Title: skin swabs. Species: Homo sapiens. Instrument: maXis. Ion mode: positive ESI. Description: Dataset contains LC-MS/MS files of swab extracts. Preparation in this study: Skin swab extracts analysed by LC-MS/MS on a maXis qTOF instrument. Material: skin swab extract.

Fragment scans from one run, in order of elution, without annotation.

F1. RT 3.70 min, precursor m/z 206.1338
# high (> 25 %)
188.129 102.056 170.122 103.072 76.076

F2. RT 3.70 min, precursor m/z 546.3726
# high (> 25 %)
529.361 89.060 177.110 533.291 544.359 293.193 103.075 530.354 453.301
# mid (5–25 %)
478.142 147.104 229.124 289.202 540.917

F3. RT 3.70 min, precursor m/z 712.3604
# high (> 25 %)
712.368 193.049 237.077 695.348
# mid (5–25 %)
260.086 709.442 677.349 133.085 281.094 221.140 709.606 325.135 437.735 462.458

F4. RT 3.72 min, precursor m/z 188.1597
# high (> 25 %)
171.139 164.123 146.101
# mid (5–25 %)
128.118 165.096 118.072 182.135 170.151 186.131 165.112 128.951 127.112 181.946
# low (≤ 5 %)
169.975

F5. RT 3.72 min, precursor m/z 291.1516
# high (> 25 %)
227.144 245.151 199.145 164.091 210.140 261.152 185.137 198.133 263.152 112.083 289.219 93.067 245.181
# mid (5–25 %)
163.077

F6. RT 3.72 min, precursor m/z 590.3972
# high (> 25 %)
573.390 147.104 399.193 574.377 203.105 384.211 101.059 297.189 175.103 495.143 242.954 459.236 531.184 497.316

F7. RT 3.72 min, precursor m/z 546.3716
# high (> 25 %)
133.084 529.359 544.388 387.959 129.088 544.795 226.094 103.075 527.021 378.141 337.230 447.179 103.088 468.381

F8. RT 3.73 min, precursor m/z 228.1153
# high (> 25 %)
212.164 192.147 186.958 101.939 211.128 141.125 134.885 173.913 105.032 175.911 117.934 209.117

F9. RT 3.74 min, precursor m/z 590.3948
# high (> 25 %)
573.387 574.395 587.299 585.329 117.089 155.096 104.079
# mid (5–25 %)
481.082 588.400 383.834 382.196 420.720 120.080 235.159

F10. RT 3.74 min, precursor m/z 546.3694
# high (> 25 %)
529.368 544.391 190.083 140.066 147.098 229.110 387.188 353.122 325.198 398.208 283.082 297.238 289.170 472.349

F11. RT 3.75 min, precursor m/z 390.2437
# high (> 25 %)
361.241 165.109 177.111 89.060 225.134 263.149 336.231 367.231 191.086 191.126 193.043 221.132 133.100 87.049

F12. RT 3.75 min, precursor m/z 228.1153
# high (> 25 %)
181.120 195.139 194.153 153.053 215.036 185.019

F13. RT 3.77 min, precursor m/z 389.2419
# high (> 25 %)
354.263 281.088 133.086 317.166 323.254 338.103 177.118 336.265 303.153 253.109 151.080 197.095 261.117 147.104

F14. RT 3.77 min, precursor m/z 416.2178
# high (> 25 %)
191.107 414.691 373.196 414.193 163.116 131.080
# mid (5–25 %)
228.113 317.168 173.101 129.088 225.160 414.284 222.161 307.182

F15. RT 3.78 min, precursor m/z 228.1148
# high (> 25 %)
228.117
# mid (5–25 %)
155.975 195.137 100.115 100.980 165.125 173.092 185.947

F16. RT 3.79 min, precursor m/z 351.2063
# high (> 25 %)
333.204 185.126
# mid (5–25 %)
154.062 275.180 271.212 287.200 334.213 279.032 175.080 276.158 287.171 275.128 322.102 251.181

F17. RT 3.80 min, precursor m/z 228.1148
# high (> 25 %)
209.982 216.073 201.975 208.992 195.133

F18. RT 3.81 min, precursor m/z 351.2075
# high (> 25 %)
333.209 287.199
# mid (5–25 %)
315.199 179.108 259.198 349.191 195.103 334.209 233.144 246.188 183.118 288.206 113.145 243.180

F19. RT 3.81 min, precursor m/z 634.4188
# high (> 25 %)
617.404 632.430 177.116 219.223 453.339 263.189 596.079 220.132 277.076 229.157 259.053 350.837 205.146 476.257

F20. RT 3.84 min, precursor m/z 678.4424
# high (> 25 %)
661.450 539.296 123.079 628.253 101.059 163.077 233.135 120.093 450.131 351.229 426.271 675.419 147.069 89.059

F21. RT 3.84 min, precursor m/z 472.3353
# high (> 25 %)
455.324 472.339 117.093 161.118
# mid (5–25 %)
153.098 219.162 90.065 103.075 456.292 263.181 133.085 223.154 448.939 219.138

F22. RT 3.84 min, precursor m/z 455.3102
# high (> 25 %)
193.050
# mid (5–25 %)
117.090 237.080 133.084 180.100 131.092 190.117 194.052 238.075 199.124 412.838 336.869 405.785 246.139

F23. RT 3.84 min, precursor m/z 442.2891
# high (> 25 %)
426.279 369.238 193.049 101.065 107.091 229.149 233.138 208.114 231.121 272.166 338.980 369.191 103.075 87.045

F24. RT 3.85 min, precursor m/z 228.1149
# high (> 25 %)
204.962 194.111 109.101 211.144 134.967 170.109

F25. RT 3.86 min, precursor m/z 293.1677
# high (> 25 %)
247.169
# mid (5–25 %)
275.163 211.151 203.093 157.054 230.155 229.156 219.182 248.204 277.135 289.197 168.859 171.114 218.181

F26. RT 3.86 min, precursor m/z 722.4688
# high (> 25 %)
133.085 229.127 228.123 706.464 720.549 434.254 336.198 669.333 184.121 130.091 459.344 442.014 483.302 101.062

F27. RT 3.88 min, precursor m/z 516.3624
# high (> 25 %)
499.346 103.075 500.357 147.101
# mid (5–25 %)
277.199 330.908 386.052 379.032 101.061 177.113 221.135 87.043 514.318 133.079

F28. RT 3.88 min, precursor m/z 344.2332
# high (> 25 %)
326.235 251.202
# mid (5–25 %)
328.256 140.065 308.224 167.148 149.134 280.238 328.208 327.238 233.192 309.162 215.178 242.020

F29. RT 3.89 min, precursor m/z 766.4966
# high (> 25 %)
766.507
# mid (5–25 %)
228.126 133.086 733.349 173.115 101.060 364.124 262.141 359.198 475.916 177.115 367.254 385.461 763.718

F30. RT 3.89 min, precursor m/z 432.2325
# high (> 25 %)
228.123
# mid (5–25 %)
423.234 228.171 226.102 413.328 325.185 215.103 324.175 274.084 133.077 217.130 309.199 341.173 364.027

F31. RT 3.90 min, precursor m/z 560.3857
# high (> 25 %)
543.373 117.091 107.076 228.121 201.977 544.391 428.292 113.064 403.154 83.048
# mid (5–25 %)
340.118 177.111 353.246 101.059

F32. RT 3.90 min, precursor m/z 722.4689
# high (> 25 %)
714.054 293.191 285.160 149.081 87.041 147.077 626.179 480.153 133.089 341.159 371.034 115.077 459.154 389.082

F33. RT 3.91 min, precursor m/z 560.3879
# high (> 25 %)
543.382 133.084 544.380 228.127
# mid (5–25 %)
177.109 253.134 199.112 249.169 543.309 103.077 367.263 179.075 360.084 538.844

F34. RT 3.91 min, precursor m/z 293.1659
# high (> 25 %)
247.170
# mid (5–25 %)
229.155 248.175 111.082 133.096 205.120 109.093 282.118 177.061 170.193 221.118 203.131 183.107 147.081

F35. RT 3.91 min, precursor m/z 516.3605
# high (> 25 %)
499.353 89.060 275.089 250.156 104.075 292.004 117.089 234.147 514.369 346.198 103.072 472.307 221.139 474.010

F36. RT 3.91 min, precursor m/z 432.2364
# high (> 25 %)
228.123 432.241
# mid (5–25 %)
164.934 389.052 286.103 373.205 230.122 247.213 317.127 111.102 430.185 201.135 399.202 385.164

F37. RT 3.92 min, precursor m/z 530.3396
# high (> 25 %)
513.325 173.116 228.113 413.297 157.124 291.175 511.301 512.259 210.113 429.245 379.240 134.092 315.157 514.333

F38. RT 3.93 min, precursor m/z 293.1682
# high (> 25 %)
247.168
# mid (5–25 %)
248.173 229.156 109.102 121.065 201.164 275.170 199.146
# low (≤ 5 %)
211.147 165.124 107.068 230.160 217.954 219.178

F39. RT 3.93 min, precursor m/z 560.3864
# high (> 25 %)
209.141 103.074 558.394 383.265 137.066 243.102 293.193 113.986 543.397 325.229 113.060 161.119 264.183 510.001

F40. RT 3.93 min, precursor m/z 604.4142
# high (> 25 %)
89.060 587.405 133.082 383.262 538.803 302.686 437.254 351.233 175.098 251.097 249.181 191.128 237.120 541.235

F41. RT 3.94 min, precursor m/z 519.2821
# high (> 25 %)
193.051 228.130 147.100
# mid (5–25 %)
237.077 385.234 331.196 149.032 511.280 513.266 177.113 286.934 232.130 477.575 498.490

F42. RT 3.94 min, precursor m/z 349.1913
# high (> 25 %)
331.190 228.138 286.187 187.119 273.152 239.179 223.148 285.182 333.185 259.198 262.096 269.206 137.062 347.136

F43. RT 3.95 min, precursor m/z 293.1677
# high (> 25 %)
247.173 157.046 131.058 201.171 293.169 159.118 149.080 248.169
# mid (5–25 %)
203.092 255.003 273.186 274.182 107.050 197.130

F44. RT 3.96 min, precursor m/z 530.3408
# high (> 25 %)
101.060 252.042 228.117 133.084 527.286 151.062 145.128 233.136 528.310 513.339 190.112 194.048 193.047 463.176

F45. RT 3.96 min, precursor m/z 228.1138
# high (> 25 %)
186.959 208.090 142.968

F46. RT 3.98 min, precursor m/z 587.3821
# high (> 25 %)
103.077 161.122 133.084 477.351 307.205 177.112 350.228 486.289 89.058
# mid (5–25 %)
568.369 186.109 235.147 469.111 311.016

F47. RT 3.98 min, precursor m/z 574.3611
# high (> 25 %)
557.350 87.046 371.186 104.056 87.023 133.083 270.148 203.179 270.070 164.917 572.379 134.093 258.150 274.076

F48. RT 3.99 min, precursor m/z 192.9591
# high (> 25 %)
192.962 174.954
# mid (5–25 %)
148.972 133.087 173.960 147.981 152.068 175.955 146.067
# low (≤ 5 %)
135.030 89.868 145.980

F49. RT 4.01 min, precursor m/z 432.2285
# high (> 25 %)
228.120 311.216 95.055 240.220 389.188 391.894 393.146 397.184 103.038
# mid (5–25 %)
331.832 133.084 189.084 413.145 196.984

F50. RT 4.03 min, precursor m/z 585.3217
# high (> 25 %)
193.048 578.329 237.079 275.211 281.107 577.838 235.137 194.056 133.086 350.672 495.231
# mid (5–25 %)
265.175 135.076 293.254

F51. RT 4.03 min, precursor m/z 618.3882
# high (> 25 %)
133.090 532.257 221.128 616.652 274.193 455.978 338.219 193.040 512.269 561.958 616.369 463.088 144.999 147.062

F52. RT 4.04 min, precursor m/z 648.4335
# high (> 25 %)
631.428 147.102 133.085 177.025 444.972 179.080 467.186 646.401 632.401 406.765 233.178 373.105 564.250 614.329

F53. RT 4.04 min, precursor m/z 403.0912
# high (> 25 %)
193.050
# mid (5–25 %)
149.023 89.043 393.241 325.203 184.978 171.140 385.239 373.249 385.283 161.130 217.053 347.072 278.866

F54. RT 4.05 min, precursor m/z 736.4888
# high (> 25 %)
719.472 87.042 725.562 226.185 89.062 462.280 720.486 129.089 457.863 193.045 733.432 643.754 228.124 177.116

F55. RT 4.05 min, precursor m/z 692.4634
# high (> 25 %)
675.471 97.068 558.183 463.261 177.109 514.040 203.055 161.121 690.368 124.079 328.207 205.104 687.061 147.104

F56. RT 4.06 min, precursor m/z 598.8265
# high (> 25 %)
133.085 596.364 402.713 193.049 194.049 281.091 371.202 227.119 178.118 189.046 165.096 597.277 580.305 205.117

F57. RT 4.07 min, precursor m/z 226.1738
# high (> 25 %)
180.173 168.944 167.067 211.130 186.951 209.192 157.089 209.170 207.036

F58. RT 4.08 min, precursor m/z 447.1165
# high (> 25 %)
429.126 237.075 445.273 193.047 445.211 205.059 434.910 161.118 412.164 133.083 164.101 194.052 191.127 284.931

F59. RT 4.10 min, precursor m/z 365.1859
# high (> 25 %)
347.183 365.191
# mid (5–25 %)
273.184 363.186 347.310 303.195 349.194 290.080 277.136 321.200 187.111 109.097 217.110 288.084

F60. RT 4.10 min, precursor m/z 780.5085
# high (> 25 %)
747.960 777.772 178.121 177.111 505.658 767.022 134.089 416.151 549.123 416.294 624.124 653.064 693.348 353.170

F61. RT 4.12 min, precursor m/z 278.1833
# high (> 25 %)
233.132 105.070
# mid (5–25 %)
205.098 191.085 234.133 179.086 218.108 117.069 178.072 91.051 203.085 190.082
# low (≤ 5 %)
105.037 187.146

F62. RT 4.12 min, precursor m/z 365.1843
# high (> 25 %)
347.189 329.172 301.172 285.187 227.176 301.145 187.115 141.090 161.100 348.182 289.118 135.116 157.045
# mid (5–25 %)
228.953

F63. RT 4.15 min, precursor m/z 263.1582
# high (> 25 %)
217.160 261.106 158.057 200.150 218.151 117.070 162.096
# mid (5–25 %)
261.019 151.074

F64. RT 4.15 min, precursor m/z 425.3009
# high (> 25 %)
191.125 140.069 419.767 333.211 249.171 196.094 313.106 229.153 237.064 270.255 422.362 210.147 143.107 240.085

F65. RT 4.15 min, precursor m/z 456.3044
# high (> 25 %)
242.161 189.112 193.044 278.188 293.182 184.118 281.106 418.232 224.137 384.228 330.739 87.042 368.987 117.051

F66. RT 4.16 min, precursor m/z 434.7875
# high (> 25 %)
228.120
# mid (5–25 %)
233.089 245.110 309.184 391.237 293.213 281.162 407.142 293.114 177.118 227.133 91.054 89.059 379.232

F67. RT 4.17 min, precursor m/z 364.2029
# high (> 25 %)
316.201 255.174 317.198
# mid (5–25 %)
346.210 162.103 334.212 301.176 287.201 256.174 277.174 157.101 362.206 231.976 329.190

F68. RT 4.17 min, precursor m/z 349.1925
# high (> 25 %)
257.188 171.116 258.194 331.186 217.119 285.184
# mid (5–25 %)
173.117 303.198 288.157 215.139 155.105 169.098 268.223 189.134

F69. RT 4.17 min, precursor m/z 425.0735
# high (> 25 %)
193.049 415.258 147.103 210.130 386.193 409.286 237.084 359.226 235.150 90.062 205.151 177.120 206.173 387.258

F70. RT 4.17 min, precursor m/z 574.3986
# high (> 25 %)
228.121 80.056 215.027 117.052 465.910 369.197 256.127 229.112 558.390 158.050 205.140 87.040 572.423 283.866

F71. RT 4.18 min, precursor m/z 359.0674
# high (> 25 %)
193.049 194.051 332.086 230.136 163.073 285.104 324.321 357.215 243.098
# mid (5–25 %)
293.818 319.188 265.157 309.704 221.117

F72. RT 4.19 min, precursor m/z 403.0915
# high (> 25 %)
193.050 341.065 385.090 237.075
# mid (5–25 %)
359.072 238.082 118.095 95.084 342.068 361.079 171.080 147.100 359.197 195.071

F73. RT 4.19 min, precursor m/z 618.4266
# high (> 25 %)
601.419 103.074 191.131 206.973 118.087 161.116 615.117 539.999 376.189 89.059 393.957 179.089 399.893 272.195

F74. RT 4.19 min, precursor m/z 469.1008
# high (> 25 %)
133.087 361.188 204.134 103.076 423.308 449.261 467.345 410.177 215.189 193.137 219.091 177.107 240.884 364.094

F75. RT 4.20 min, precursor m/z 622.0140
# high (> 25 %)
221.137 618.440 619.443 477.985 133.095 393.959 247.935 277.080 351.193 385.252 274.930 102.068 89.061 127.076

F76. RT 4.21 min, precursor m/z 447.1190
# high (> 25 %)
237.075 429.122 385.094 386.096 359.071 238.082 341.065 445.249
# mid (5–25 %)
445.291 205.146 341.097 430.116 189.107 279.159

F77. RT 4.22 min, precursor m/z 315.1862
# high (> 25 %)
251.180 209.118 199.149 227.152 270.198 157.102 159.113 224.024 239.182 195.120 285.181 287.210 287.164 107.046

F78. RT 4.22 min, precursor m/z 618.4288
# high (> 25 %)
616.418 601.412 103.071 336.184 539.990 307.212 241.079 448.956 616.454 595.800 476.779 101.057 469.259 309.955

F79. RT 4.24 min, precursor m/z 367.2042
# high (> 25 %)
349.199 365.137 285.186 322.210 348.248 219.145 241.142 303.201 183.125 248.149 321.206 335.187 349.150 223.024

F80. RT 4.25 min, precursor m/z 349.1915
# high (> 25 %)
333.209 269.185 257.192 315.197 347.187 137.130 143.084 321.210 226.825 326.101 331.193 349.189 315.150 215.142

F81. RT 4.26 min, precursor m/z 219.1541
# high (> 25 %)
201.150 127.112
# mid (5–25 %)
202.154 109.102 145.122 128.113 119.083 206.256
# low (≤ 5 %)
186.096

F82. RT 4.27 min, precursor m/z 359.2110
# high (> 25 %)
319.227 341.209 203.180 342.215 323.201
# mid (5–25 %)
273.226 277.179 301.210 314.158 357.229 193.052 343.155 188.156 320.225

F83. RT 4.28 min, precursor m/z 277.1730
# high (> 25 %)
231.173 123.080 121.101 213.165 109.066
# mid (5–25 %)
232.176 161.128 173.132 167.106 149.097 97.066 111.078 259.164 124.082

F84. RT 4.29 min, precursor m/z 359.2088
# high (> 25 %)
299.157 277.183 319.229 342.209 317.177 319.033 341.211 269.214 166.935 193.958
# mid (5–25 %)
340.201 172.118 339.189 322.200

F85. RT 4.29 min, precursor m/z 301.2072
# high (> 25 %)
301.211 299.160 173.133 256.219
# mid (5–25 %)
237.171 255.212 129.012 147.120 253.200 202.177 131.090 177.093 133.100 129.053

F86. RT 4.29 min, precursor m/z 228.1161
# high (> 25 %)
209.121 149.061 96.089 164.004 187.122 115.085 147.115

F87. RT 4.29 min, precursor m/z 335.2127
# high (> 25 %)
277.179 317.208 231.174
# mid (5–25 %)
315.192 319.228 271.193 318.214 273.225 113.965 243.138 301.219 213.159 197.141 145.047

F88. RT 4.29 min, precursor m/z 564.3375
# high (> 25 %)
228.119 193.049 359.226 505.267 377.208 519.945 281.094 561.277 212.130 395.482 229.122 562.623 287.161 505.085

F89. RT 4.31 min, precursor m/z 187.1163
# high (> 25 %)
127.094

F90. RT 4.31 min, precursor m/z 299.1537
# high (> 25 %)
297.183 255.208 236.152 239.242 185.128 278.095 263.148 237.214
# mid (5–25 %)
193.124 199.113 194.155 254.082 89.062 157.103

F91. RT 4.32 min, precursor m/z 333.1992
# high (> 25 %)
315.199 269.195 271.207 331.188 331.220 298.178 201.125 287.201 121.069 253.198 259.085 133.086 314.226 111.082
